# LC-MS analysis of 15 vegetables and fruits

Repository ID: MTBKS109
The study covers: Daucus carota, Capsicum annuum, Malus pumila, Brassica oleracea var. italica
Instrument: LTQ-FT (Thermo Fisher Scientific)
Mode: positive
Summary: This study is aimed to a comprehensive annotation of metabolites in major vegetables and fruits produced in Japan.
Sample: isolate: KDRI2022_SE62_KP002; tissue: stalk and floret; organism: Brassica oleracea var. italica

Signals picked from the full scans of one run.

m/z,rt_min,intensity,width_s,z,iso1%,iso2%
399.259,35.18,3.2e4,13,-,-,-
248.085,35.18,2.7e4,38,-,-,-
475.771,35.18,2.3e4,19,-,-,-
369.035,35.18,9.6e3,35,-,-,-
494.126,35.21,4.5e4,41,-,-,-
1186.296,35.21,4.0e4,22,-,-,-
447.057,35.21,2.3e4,27,-,-,-
198.185,35.21,1.9e4,62,-,-,-
422.026,35.21,1.9e4,25,-,-,-
611.949,35.21,1.2e4,13,-,-,-
498.169,35.25,1.0e5,36,1,34,-
737.214,35.25,7.4e4,38,-,-,-
544.014,35.25,7.4e4,49,-,-,-
1265.230,35.25,6.6e4,16,-,-,-
915.158,35.25,6.2e4,38,1,66,-
815.157,35.25,5.0e4,36,-,-,-
1069.510,35.25,4.2e4,21,-,-,-
671.961,35.25,3.9e4,87,-,-,-
259.123,35.25,3.3e4,32,-,-,-
1267.231,35.25,3.1e4,24,-,-,-
613.689,35.25,2.8e4,26,-,-,-
735.195,35.25,2.4e4,16,-,-,-
1303.375,35.25,2.4e4,12,-,-,-
358.197,35.25,2.3e4,16,-,-,-
321.111,35.25,2.1e4,22,-,-,-
351.100,35.25,1.9e4,38,-,-,-
847.054,35.25,1.7e4,44,-,-,-
487.023,35.30,5.0e4,44,-,-,-
324.207,35.30,4.2e4,468,-,-,-
733.407,35.30,3.1e4,17,-,-,-
855.129,35.30,2.8e4,19,-,-,-
448.061,35.30,1.3e4,29,-,-,-
767.213,35.35,6.4e4,16,1,41,-
699.947,35.35,4.6e4,8,-,-,-
263.139,35.35,2.9e4,14,-,-,-
676.591,35.35,1.7e4,19,-,-,-
368.102,35.35,9.6e3,41,-,-,-
531.170,35.40,8.7e4,19,-,-,-
917.283,35.40,6.8e4,17,-,-,-
495.280,35.40,5.0e4,11,-,-,-
964.823,35.40,3.6e4,73,-,-,-
471.152,35.40,1.9e4,47,-,-,-
483.121,35.45,6.7e4,47,-,-,-
701.300,35.45,5.3e4,17,-,-,-
334.212,35.45,4.2e4,17,-,-,-
304.129,35.45,4.2e4,17,-,-,-
887.280,35.45,3.3e4,19,-,-,-
536.197,35.49,5.7e4,18,-,-,-
1124.108,35.49,1.7e4,11,-,-,-
1014.269,35.49,1.5e4,14,-,-,-
862.477,35.53,8.5e4,12,1,45,-
830.387,35.53,4.3e4,20,-,-,-
457.181,35.53,2.0e4,18,-,-,-
656.365,35.59,8.4e4,16,-,-,-
225.076,35.59,3.0e4,21,-,-,-
549.179,35.59,2.0e4,15,-,-,-
676.274,35.65,1.2e5,16,1,28,-
803.224,35.65,4.7e4,13,-,-,-
1171.332,35.65,4.3e4,13,-,-,-
288.192,35.65,3.3e4,14,-,-,-
818.455,35.69,2.4e4,14,-,-,-
578.173,35.69,2.0e4,25,-,-,-
292.129,35.75,7.4e4,19,-,-,-
365.137,35.75,6.4e4,25,-,-,-
867.420,35.75,3.5e4,19,-,-,-
326.207,35.75,3.4e4,32,-,-,-
345.212,35.75,3.0e4,29,-,-,-
645.358,35.75,2.7e4,18,-,-,-
663.217,35.75,2.5e4,13,-,-,-
1127.634,35.75,1.5e4,50,-,-,-
391.282,35.75,1.4e4,26,-,-,-
339.107,35.75,1.3e4,22,-,-,-
427.157,35.82,1.1e5,19,-,-,-
974.266,35.82,1.1e5,23,1,37,-
979.394,35.82,5.9e4,19,-,-,-
219.101,35.82,5.9e4,19,-,-,-
774.426,35.82,5.6e4,16,-,-,-
449.108,35.82,4.2e4,16,-,-,-
195.065,35.82,4.2e4,22,-,-,-
237.112,35.82,3.6e4,19,-,-,-
374.144,35.82,3.1e4,22,-,-,-
901.500,35.82,2.8e4,16,-,-,-
657.126,35.82,2.4e4,25,-,-,-
974.870,35.90,1.1e5,16,-,-,-
577.169,35.90,9.2e4,28,-,-,-
440.148,35.90,5.7e4,19,-,-,-
975.073,35.90,4.3e4,23,-,-,-
974.065,35.90,3.9e4,23,-,-,-
674.151,35.90,2.0e4,25,-,-,-
332.218,35.90,1.9e4,28,-,-,-
611.163,35.90,1.4e4,23,-,-,-
325.208,35.90,1.0e4,38,-,-,-
501.160,35.95,1.1e5,37,1,31,-
399.165,35.95,7.7e4,19,-,-,-
876.258,35.95,6.3e4,23,1,50,-
319.140,35.95,4.6e4,19,-,-,-
328.223,35.95,3.3e4,26,-,-,-
611.950,35.95,9.3e3,35,-,-,-
245.186,36.01,4.4e4,17,-,-,-
333.155,36.01,4.3e4,13,-,-,-
434.201,36.01,4.3e4,22,-,-,-
704.892,36.07,5.6e4,14,-,-,-
390.175,36.07,2.0e4,30,-,-,-
318.202,36.13,4.1e4,25,-,-,-
360.213,36.19,3.5e4,19,-,-,-
574.263,36.19,2.4e4,15,-,-,-
394.197,36.19,1.8e4,15,-,-,-
262.119,36.25,4.2e4,19,-,-,-
813.449,36.25,4.1e4,19,-,-,-
295.165,36.25,3.4e4,15,-,-,-
802.382,36.25,2.6e4,19,-,-,-
532.174,36.25,2.4e4,32,-,-,-
505.183,36.25,1.9e4,15,-,-,-
686.374,36.32,4.3e4,15,-,-,-
660.363,36.32,4.2e4,15,-,-,-
825.203,36.32,3.3e4,15,-,-,-
332.218,36.32,2.9e4,12,-,-,-
279.137,36.39,7.4e4,20,-,-,-
846.253,36.39,4.3e4,16,-,-,-
612.643,36.39,2.9e4,51,-,-,-
263.138,36.39,2.4e4,55,-,-,-
217.154,36.44,8.9e4,16,-,-,-
732.307,36.44,5.8e4,12,-,-,-
344.134,36.51,6.5e4,28,-,-,-
306.144,36.51,4.2e4,19,-,-,-
389.144,36.51,4.0e4,15,-,-,-
377.192,36.58,1.1e5,20,-,-,-
843.097,36.58,3.3e4,68,-,-,-
288.192,36.64,7.0e4,20,-,-,-
635.305,36.64,6.1e4,16,-,-,-
747.088,36.64,3.7e4,218,-,-,-
1124.103,36.64,2.2e4,67,-,-,-
613.688,36.64,1.4e4,30,-,-,-
614.739,36.71,4.6e4,91,-,-,-
959.682,36.71,2.0e4,25,-,-,-
676.594,36.71,1.9e4,44,-,-,-
751.776,36.71,1.7e4,50,-,-,-
611.596,36.71,1.3e4,34,-,-,-
310.147,36.78,6.2e4,21,-,-,-
613.815,36.78,3.3e4,79,-,-,-
190.050,36.78,2.4e4,21,-,-,-
920.713,36.78,1.4e4,29,-,-,-
626.212,36.85,7.3e4,22,-,-,-
675.325,36.85,1.2e4,36,-,-,-
265.154,36.93,7.1e4,15,-,-,-
360.111,36.93,3.3e4,34,-,-,-
356.135,36.93,1.9e4,19,-,-,-
479.118,37.01,5.0e4,20,-,-,-
328.223,37.09,9.3e4,20,-,-,-
773.213,37.09,5.2e4,20,-,-,-
406.164,37.09,5.1e4,56,-,-,-
346.197,37.18,4.1e4,19,-,-,-
293.099,37.18,3.7e4,22,-,-,-
320.125,37.18,3.7e4,19,-,-,-
218.102,37.18,1.5e4,37,-,-,-
612.302,37.18,1.4e4,45,-,-,-
811.252,37.26,6.2e4,16,1,44,-
637.342,37.26,3.2e4,17,-,-,-
546.162,37.26,2.8e4,16,-,-,-
652.170,37.26,2.7e4,17,-,-,-
342.239,37.26,1.6e4,21,-,-,-
709.197,37.33,9.2e4,16,-,-,-
372.129,37.33,8.0e4,22,-,-,-
193.049,37.33,6.5e4,22,-,-,-
470.166,37.33,3.5e4,26,-,-,-
371.144,37.33,3.2e4,21,-,-,-
519.170,37.33,2.7e4,32,-,-,-
520.178,37.33,2.3e4,16,-,-,-
373.120,37.33,2.1e4,16,-,-,-
245.186,37.38,5.5e4,36,-,-,-
549.181,37.38,5.0e4,31,-,-,-
702.329,37.38,3.6e4,16,-,-,-
348.166,37.46,6.6e4,21,-,-,-
502.210,37.46,1.8e4,16,-,-,-
531.173,37.46,1.6e4,23,-,-,-
528.265,37.53,7.9e4,12,-,-,-
417.233,37.53,2.9e4,16,-,-,-
677.209,37.61,1.7e4,15,-,-,-
370.170,37.65,1.4e4,14,-,-,-
370.121,37.65,9.2e3,14,-,-,-
431.250,37.72,2.6e4,14,-,-,-
378.166,37.72,2.3e4,17,-,-,-
335.134,37.72,2.2e4,14,-,-,-
374.144,37.77,1.3e5,22,-,-,-
602.246,37.77,8.6e4,15,-,-,-
341.138,37.77,7.1e4,17,-,-,-
359.149,37.77,4.9e4,17,-,-,-
843.094,37.77,2.9e4,35,-,-,-
424.072,37.77,2.5e4,26,-,-,-
393.151,37.77,2.4e4,17,-,-,-
611.607,37.77,1.4e4,56,-,-,-
406.243,37.83,5.7e4,22,-,-,-
841.116,37.83,1.3e4,32,-,-,-
410.090,37.90,1.2e5,16,-,-,-
441.099,37.90,7.5e4,32,1,20,-
416.191,37.90,5.4e4,16,-,-,-
445.161,37.90,4.5e4,19,-,-,-
461.135,37.90,4.2e4,19,-,-,-
438.133,37.90,3.0e4,15,-,-,-
462.139,37.90,3.0e4,16,-,-,-
795.256,37.97,9.5e4,11,-,-,-
405.169,37.97,7.3e4,23,-,-,-
612.646,37.97,3.2e4,82,-,-,-
538.242,37.97,3.2e4,23,-,-,-
959.671,37.97,2.3e4,49,-,-,-
809.248,38.03,3.8e4,23,-,-,-
422.217,38.09,8.8e4,15,-,-,-
521.200,38.09,6.6e4,15,-,-,-
556.241,38.09,3.8e4,19,-,-,-
663.217,38.09,1.2e4,18,-,-,-
342.238,38.09,1.0e4,18,-,-,-
470.166,38.15,1.2e5,21,1,20,-
487.192,38.15,1.2e5,21,1,21,-
308.112,38.15,7.7e4,21,1,17,-
616.264,38.15,3.6e4,18,-,-,-
457.128,38.15,1.9e4,21,-,-,-
369.118,38.21,1.1e5,27,1,19,-
357.117,38.21,1.6e4,24,-,-,-
751.775,38.21,1.5e4,42,-,-,-
353.216,38.27,1.6e4,19,-,-,-
387.128,38.32,7.8e4,26,-,-,-
387.181,38.32,4.5e4,15,-,-,-
410.191,38.32,2.3e4,13,-,-,-
380.182,38.37,4.9e4,28,-,-,-
730.293,38.37,3.9e4,15,-,-,-
389.158,38.37,2.7e4,15,-,-,-
371.149,38.37,2.6e4,15,-,-,-
524.136,38.37,2.1e4,28,-,-,-
558.052,38.37,1.9e4,28,-,-,-
674.903,38.37,8.6e3,25,-,-,-
383.127,38.42,3.9e4,37,-,-,-
674.257,38.42,3.5e4,23,-,-,-
501.061,38.42,1.7e4,32,-,-,-
381.111,38.42,1.3e4,28,-,-,-
890.420,38.47,9.7e4,13,2,98,-
974.176,38.47,6.0e4,23,-,-,-
352.150,38.47,5.9e4,28,-,-,-
812.211,38.47,3.0e4,13,-,-,-
586.249,38.47,2.9e4,28,-,-,-
532.998,38.47,2.6e4,28,-,-,-
574.025,38.47,1.6e4,23,-,-,-
610.171,38.47,1.2e4,19,-,-,-
497.331,38.47,7.6e3,26,-,-,-
334.139,38.53,8.1e4,21,-,-,-
399.260,38.53,8.1e4,15,-,-,-
245.186,38.53,5.0e4,17,-,-,-
657.253,38.53,4.2e4,15,-,-,-
517.034,38.53,2.7e4,23,-,-,-
875.179,38.53,2.0e4,16,-,-,-
478.071,38.53,1.2e4,15,-,-,-
399.082,38.53,1.1e4,29,-,-,-
570.218,38.59,3.9e4,40,-,-,-
328.084,38.59,3.7e4,25,-,-,-
291.173,38.68,5.6e4,19,-,-,-
385.244,38.68,1.4e4,19,-,-,-
600.229,38.76,8.8e4,13,-,-,-
403.138,38.76,6.8e4,22,-,-,-
572.279,38.84,1.1e5,17,2,53,-
195.087,38.84,7.3e3,26,-,-,-
358.095,38.89,9.1e4,24,1,14,-
461.237,38.89,3.2e4,16,-,-,-
840.258,38.89,1.0e4,16,-,-,-
471.150,38.96,1.0e5,19,1,21,-
253.064,38.96,2.3e4,23,-,-,-
895.224,38.96,2.1e4,16,-,-,-
635.398,38.96,9.3e3,19,-,-,-
410.090,39.02,1.1e5,18,-,-,-
531.171,39.02,8.6e4,18,1,19,-
373.128,39.02,4.9e4,45,-,-,-
475.219,39.02,4.6e4,15,-,-,-
809.245,39.02,1.7e4,20,-,-,-
512.100,39.08,6.9e4,28,-,-,-
302.208,39.08,3.8e4,14,-,-,-
495.074,39.08,3.6e4,26,-,-,-
736.546,39.14,2.0e4,26,-,-,-
825.265,39.19,7.9e4,12,-,-,-
207.065,39.19,5.5e4,22,-,-,-
432.186,39.19,4.3e4,25,-,-,-
962.247,39.19,3.3e4,33,-,-,-
387.127,39.19,3.0e4,23,-,-,-
266.102,39.19,2.8e4,12,-,-,-
505.220,39.19,2.3e4,19,-,-,-
302.150,39.19,2.0e4,23,-,-,-
524.160,39.19,1.9e4,19,-,-,-
325.211,39.19,9.8e3,33,-,-,-
514.222,39.23,1.2e5,19,1,39,-
844.289,39.23,8.2e4,12,-,-,-
790.280,39.23,6.6e4,12,-,-,-
304.166,39.23,4.7e4,12,-,-,-
339.108,39.23,1.8e4,25,-,-,-
481.229,39.28,4.5e4,12,-,-,-
207.138,39.34,7.0e4,17,-,-,-
225.148,39.34,4.5e4,17,-,-,-
502.264,39.34,3.8e4,17,-,-,-
369.190,39.34,3.2e4,13,-,-,-
359.228,39.34,1.3e4,31,-,-,-
369.118,39.39,3.0e4,28,-,-,-
425.157,39.39,3.0e4,19,-,-,-
404.227,39.39,2.4e4,13,-,-,-
296.113,39.39,1.9e4,26,-,-,-
919.246,39.44,4.5e4,19,-,-,-
332.218,39.44,2.3e4,16,-,-,-
600.230,39.51,3.5e4,16,-,-,-
280.081,39.58,8.3e4,26,-,-,-
322.092,39.58,2.9e4,29,-,-,-
374.146,39.58,2.7e4,13,-,-,-
353.217,39.65,2.7e4,21,-,-,-
171.076,39.65,2.6e4,223,-,-,-
1124.104,39.65,1.7e4,42,-,-,-
611.601,39.65,1.6e4,29,-,-,-
370.755,39.65,1.6e4,19,-,-,-
360.213,39.71,5.3e4,14,-,-,-
345.154,39.71,3.7e4,14,-,-,-
373.128,39.71,2.4e4,23,-,-,-
166.086,39.76,1.4e4,100,-,-,-
347.027,39.82,1.4e4,16,-,-,-
641.181,39.88,1.0e5,18,-,-,-
302.207,39.92,1.2e5,17,-,-,-
329.070,39.92,1.0e5,17,-,-,-
904.304,39.92,5.3e4,16,-,-,-
287.221,39.98,1.2e4,32,-,-,-
673.218,40.11,1.1e5,43,-,-,-
750.201,40.11,7.5e4,24,-,-,-
279.170,40.11,6.2e4,14,-,-,-
962.241,40.11,5.2e4,47,-,-,-
671.962,40.11,5.1e4,104,-,-,-
676.598,40.11,2.9e4,47,-,-,-
611.949,40.11,2.4e4,35,-,-,-
614.739,40.17,8.7e4,20,-,-,-
612.644,40.17,7.0e4,36,-,-,-
748.637,40.17,6.9e4,29,-,-,-
373.185,40.17,6.5e4,16,-,-,-
674.481,40.17,6.4e4,85,-,-,-
287.055,40.17,4.7e4,10,-,-,-
959.672,40.17,3.6e4,47,-,-,-
649.119,40.17,2.6e4,12,-,-,-
651.114,40.17,2.4e4,16,-,-,-
843.095,40.22,6.6e4,34,-,-,-
964.826,40.22,5.2e4,37,-,-,-
610.567,40.22,3.6e4,40,-,-,-
604.282,40.22,2.6e4,12,-,-,-
488.201,40.22,2.2e4,20,-,-,-
627.010,40.22,2.2e4,15,-,-,-
501.160,40.32,1.2e5,16,-,-,-
335.134,40.32,8.9e4,19,-,-,-
276.080,40.36,4.2e4,13,-,-,-
410.090,40.36,3.2e4,18,-,-,-
360.212,40.43,4.9e4,15,-,-,-
723.213,40.43,2.8e4,22,-,-,-
368.227,40.57,7.9e4,17,-,-,-
396.259,40.57,3.7e4,17,-,-,-
531.172,40.57,3.7e4,23,-,-,-
519.173,40.71,5.2e4,18,1,30,-
456.283,40.71,1.5e4,19,-,-,-
1465.412,40.75,1.1e5,14,-,-,-
693.202,40.75,1.1e5,14,1,36,-
248.113,40.75,2.9e4,18,-,-,-
543.175,40.75,2.3e4,20,-,-,-
481.702,40.81,3.4e4,15,-,-,-
387.201,40.81,3.0e4,15,-,-,-
613.690,40.81,1.0e4,20,-,-,-
302.207,40.87,9.4e4,21,-,-,-
421.130,40.87,5.6e4,21,-,-,-
369.118,40.87,3.1e4,27,-,-,-
404.105,40.87,1.5e4,21,-,-,-
633.387,40.87,1.1e4,44,-,-,-
713.155,40.97,4.2e4,25,-,-,-
633.204,41.07,1.2e5,30,1,27,-
436.222,41.07,6.9e4,21,-,-,-
310.092,41.07,3.0e4,19,-,-,-
500.116,41.16,1.2e5,19,-,-,-
341.134,41.16,7.1e4,22,-,-,-
551.213,41.16,6.7e4,19,1,36,-
324.107,41.16,2.4e4,19,-,-,-
619.223,41.22,1.2e5,16,1,29,-
243.134,41.22,3.3e4,16,-,-,-
342.238,41.22,3.2e4,22,-,-,-
284.160,41.22,2.6e4,16,-,-,-
1162.543,41.22,2.3e4,22,-,-,-
484.110,41.22,2.2e4,16,-,-,-
586.115,41.28,1.2e5,16,-,-,-
279.170,41.28,7.8e4,22,-,-,-
663.213,41.28,7.8e4,16,-,-,-
843.095,41.28,3.4e4,52,-,-,-
449.076,41.28,1.1e4,16,-,-,-
611.070,41.34,3.6e4,18,-,-,-
199.988,41.34,9.9e3,50,-,-,-
627.329,41.43,4.3e4,15,-,-,-
248.113,41.43,2.0e4,18,-,-,-
647.363,41.43,1.4e4,27,-,-,-
737.229,41.52,1.3e5,13,-,-,-
369.118,41.52,1.3e5,23,-,-,-
531.170,41.52,1.1e5,23,-,-,-
772.267,41.52,1.1e5,23,1,32,-
964.824,41.52,4.8e4,40,-,-,-
458.129,41.58,6.0e4,18,-,-,-
502.175,41.58,2.6e4,59,-,-,-
611.604,41.58,1.5e4,65,-,-,-
318.181,41.65,3.9e4,16,-,-,-
921.391,41.65,3.6e4,12,-,-,-
